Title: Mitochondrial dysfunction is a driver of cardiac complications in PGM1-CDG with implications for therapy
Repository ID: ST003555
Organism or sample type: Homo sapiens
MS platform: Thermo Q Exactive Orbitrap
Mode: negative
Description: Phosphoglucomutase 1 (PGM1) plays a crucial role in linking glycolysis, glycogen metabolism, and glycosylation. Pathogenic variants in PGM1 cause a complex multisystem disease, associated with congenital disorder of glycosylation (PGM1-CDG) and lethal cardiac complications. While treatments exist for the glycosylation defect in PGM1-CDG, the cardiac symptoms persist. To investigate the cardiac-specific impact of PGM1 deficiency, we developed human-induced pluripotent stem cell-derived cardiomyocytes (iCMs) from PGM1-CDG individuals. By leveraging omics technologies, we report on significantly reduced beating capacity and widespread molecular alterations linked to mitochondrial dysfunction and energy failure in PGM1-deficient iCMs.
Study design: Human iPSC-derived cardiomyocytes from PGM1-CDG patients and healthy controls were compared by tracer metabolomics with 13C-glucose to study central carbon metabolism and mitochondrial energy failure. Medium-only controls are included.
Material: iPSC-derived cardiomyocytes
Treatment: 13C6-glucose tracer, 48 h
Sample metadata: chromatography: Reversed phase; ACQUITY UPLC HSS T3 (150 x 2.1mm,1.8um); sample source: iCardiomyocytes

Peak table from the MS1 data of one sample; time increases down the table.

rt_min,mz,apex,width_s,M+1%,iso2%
23.38,313.213,1.8e6,16,-,-
23.38,226.153,8.7e5,4,-,-
23.38,438.286,6.8e5,10,-,-
23.38,224.093,4.8e5,14,-,-
23.39,527.407,6.2e5,10,-,-
23.39,164.084,5.4e5,13,-,-
23.39,528.329,5.0e5,15,47,-
23.41,271.155,2.1e6,17,-,-
23.41,314.197,1.5e6,15,-,-
23.42,211.134,1.1e7,4,-,-
23.42,269.088,8.8e6,104,-,-
23.42,226.140,1.6e6,5,-,-
23.43,281.187,6.0e5,17,-,-
23.44,198.114,1.6e6,16,11,-
23.44,450.297,6.5e5,12,-,-
23.45,130.944,1.6e7,12,1,1
23.45,224.149,6.9e5,17,-,-
23.46,229.164,9.0e5,36,-,-
23.46,338.269,4.9e5,18,-,-
23.50,223.145,5.4e6,17,-,-
23.50,379.296,2.2e6,13,23,-
23.50,509.360,7.5e5,21,-,-
23.52,241.192,9.7e5,17,-,-
23.53,282.207,4.2e6,16,17,-
23.54,301.213,1.8e6,20,17,-
23.58,139.077,6.6e6,18,7,-
23.59,85.030,1.2e6,20,-,-
23.60,252.160,1.3e6,56,-,-
23.61,230.140,7.3e5,16,-,-
23.61,253.156,2.5e6,25,16,-
23.61,355.259,1.0e6,18,20,-
23.61,221.130,5.4e5,14,-,-
23.62,127.113,1.1e6,14,-,-
23.63,196.098,3.1e6,14,11,-
23.63,342.228,2.9e6,20,22,-
23.63,314.160,1.2e6,50,-,-
23.64,264.197,7.7e5,15,-,-
23.67,383.254,5.0e5,14,-,-
23.69,344.262,1.7e6,24,-,-
23.69,283.239,1.6e6,20,16,-
23.69,206.119,1.3e6,20,-,-
23.69,510.392,8.2e5,14,30,-
23.69,319.215,5.8e5,21,-,-
23.69,199.098,5.4e5,15,-,-
23.70,329.207,8.4e5,14,-,-
23.73,343.259,8.6e6,24,-,-
23.73,295.202,1.2e6,18,-,-
23.73,226.139,5.7e5,18,-,-
23.74,411.322,2.3e6,14,24,-
23.74,329.244,7.1e5,26,-,-
23.75,296.186,2.2e6,25,19,-
23.75,523.339,6.0e5,16,35,-
23.76,455.312,2.1e6,13,26,-
23.78,207.150,3.4e6,28,13,-
23.78,224.166,1.4e6,36,16,-
23.79,212.166,8.9e6,20,13,-
23.79,255.072,7.4e5,50,-,-
23.79,200.166,6.7e5,17,-,-
23.79,197.118,6.0e5,26,-,-
23.80,264.137,5.0e5,16,-,-
23.81,116.929,8.3e6,3,-,-
23.81,340.212,5.4e6,17,19,-
23.81,507.344,4.9e5,10,-,-
23.85,214.145,3.8e6,31,-,-
23.85,159.122,6.6e5,175,-,-
23.86,270.134,7.9e6,12,13,-
23.88,199.134,9.0e5,25,-,-
23.88,355.223,5.0e5,16,-,-
23.89,397.307,7.1e5,39,25,-
23.91,213.113,1.2e7,11,11,-
23.91,223.020,1.9e6,62,-,-
23.91,169.123,1.5e6,12,-,-
23.91,243.171,7.0e5,31,-,-
23.92,182.119,1.0e6,18,-,-
23.92,510.329,5.8e5,12,-,-
23.93,467.313,1.2e6,9,27,-
23.94,300.181,1.5e7,14,16,-
23.94,240.160,1.3e7,16,14,-
23.94,286.166,1.8e6,22,-,-
23.94,123.082,1.4e6,13,-,-
23.94,180.103,7.3e5,19,-,-
23.94,541.423,5.6e5,7,37,-
23.95,370.259,8.8e5,16,-,-
23.96,116.929,9.4e6,9,-,-
23.96,215.129,3.5e6,13,11,-
23.96,222.150,3.0e6,18,13,-
23.96,224.093,7.2e5,13,-,-
23.96,229.144,5.0e5,26,-,-
23.98,242.146,6.7e5,4,-,-
24.01,129.092,1.4e6,41,-,-
24.01,370.186,7.9e5,16,-,-
24.02,242.176,8.5e6,15,-,-
24.02,283.103,1.3e6,112,-,-
24.02,242.146,1.2e6,11,-,-
24.03,282.171,2.5e6,33,-,-
24.03,169.012,4.8e5,58,-,-
24.04,170.155,6.8e6,14,-,-
24.04,198.150,1.2e6,19,-,-
24.04,485.323,8.5e5,11,27,-
24.04,113.022,5.5e5,53,-,-
24.05,485.287,3.6e6,10,25,-
24.05,324.142,3.4e6,13,17,-
24.05,483.308,1.9e6,11,28,-
24.05,254.176,6.5e5,21,-,-
24.05,357.238,6.0e5,24,-,-
24.06,342.064,2.2e6,13,-,-
24.06,243.179,1.2e6,14,-,-
24.08,242.147,1.1e6,7,-,-
24.08,250.181,6.5e5,17,-,-
24.09,253.192,3.4e6,13,15,-
24.09,171.158,7.3e5,14,-,-
24.10,242.133,1.5e6,10,-,-
24.10,169.048,8.3e5,167,-,-
24.10,130.944,1.7e7,9,-,-
24.10,116.929,9.9e6,6,-,-
24.10,452.214,2.4e6,13,-,-
24.10,366.262,9.7e5,12,-,-
24.10,243.137,7.5e5,13,-,-
24.10,272.150,6.2e5,21,-,-
24.11,208.134,3.2e6,14,-,-
24.11,209.067,2.8e6,48,-,-
24.11,208.098,9.6e5,18,-,-
24.12,525.428,4.7e5,9,-,-
24.13,251.132,1.2e6,13,-,-
24.13,223.095,9.7e5,12,-,-
24.14,116.929,9.6e6,3,-,-
24.14,127.001,1.7e6,172,-,-
24.14,241.156,7.3e5,18,-,-
24.15,274.202,3.8e6,13,17,-
24.15,294.170,3.6e6,12,18,-
24.15,223.145,2.9e6,11,12,-
24.15,494.334,7.0e5,10,-,-
24.15,526.166,6.9e5,10,-,-
24.15,316.212,5.2e5,41,-,-
24.17,328.212,2.1e6,13,19,-
24.17,270.207,1.2e6,10,-,-
24.18,142.095,1.9e6,13,-,-
24.19,270.091,1.3e6,49,-,-
24.19,169.017,6.9e5,61,-,-
24.21,385.306,2.9e6,12,22,-
24.21,330.228,1.9e6,10,21,-
24.21,358.222,8.6e5,14,26,-
24.21,242.147,6.5e5,9,-,-
24.22,269.088,1.6e7,52,-,-
24.22,73.030,1.3e7,3,-,-
24.22,268.191,2.3e6,13,16,-
24.22,270.087,1.7e6,50,15,-
24.22,337.285,1.0e6,49,26,-
24.22,281.187,6.8e5,17,-,-
24.23,298.202,6.2e6,11,17,-
24.23,271.085,1.2e6,44,-,-
24.23,344.207,6.7e5,26,-,-
24.25,302.197,2.1e6,7,18,-
24.27,297.181,1.5e6,15,-,-
24.27,497.360,1.4e6,12,31,-
24.27,495.344,1.2e6,20,28,-
24.27,511.412,6.0e5,7,28,-
24.27,552.438,5.0e5,8,-,-
24.28,270.171,5.3e6,19,14,-
24.28,469.292,4.4e6,11,25,-
24.28,131.944,2.5e6,242,-,-
24.28,469.328,2.4e6,13,-,-
24.28,455.312,2.2e6,26,30,-
24.28,441.333,7.4e5,10,-,-
24.28,439.281,6.2e5,28,-,-
24.28,386.273,5.3e5,22,-,-
24.29,308.147,1.6e7,37,-,-
24.29,116.929,1.4e7,19,-,-
24.29,132.924,5.3e6,234,-,-
24.29,116.921,4.8e6,173,-,-
24.29,437.222,2.1e6,4,-,-
24.29,147.030,6.9e5,36,-,-
24.30,211.153,7.1e6,4,-,-
24.30,491.274,7.7e5,9,-,-
24.30,401.265,5.4e5,25,-,-
24.31,227.142,4.9e6,4,-,-
24.31,508.340,4.8e5,20,-,-
24.31,436.219,1.4e7,15,16,7
24.31,385.270,1.8e6,29,-,-
24.31,322.132,1.4e6,21,-,-
24.31,557.283,6.3e5,21,-,-
24.31,402.106,5.4e5,15,-,-
24.32,74.033,4.2e6,7,-,-
24.32,725.415,1.7e6,14,-,-
24.32,262.121,1.3e6,19,-,-
24.32,73.031,1.2e6,5,-,-
24.32,386.254,7.3e5,18,-,-
24.32,470.332,7.2e5,9,-,-
24.32,973.540,7.1e5,12,-,-
24.32,358.095,5.2e5,14,-,-
24.33,326.069,3.0e6,10,13,-
24.33,126.129,2.7e6,6,10,-
24.33,229.152,1.4e6,14,-,-
24.33,73.031,1.4e6,6,-,-
24.33,566.455,1.1e6,22,-,-
24.33,510.392,1.1e6,17,-,-
24.33,73.031,8.5e5,3,-,-
24.33,380.077,7.7e5,17,-,-
24.33,450.235,6.6e5,23,-,-
24.33,526.358,6.5e5,16,-,-
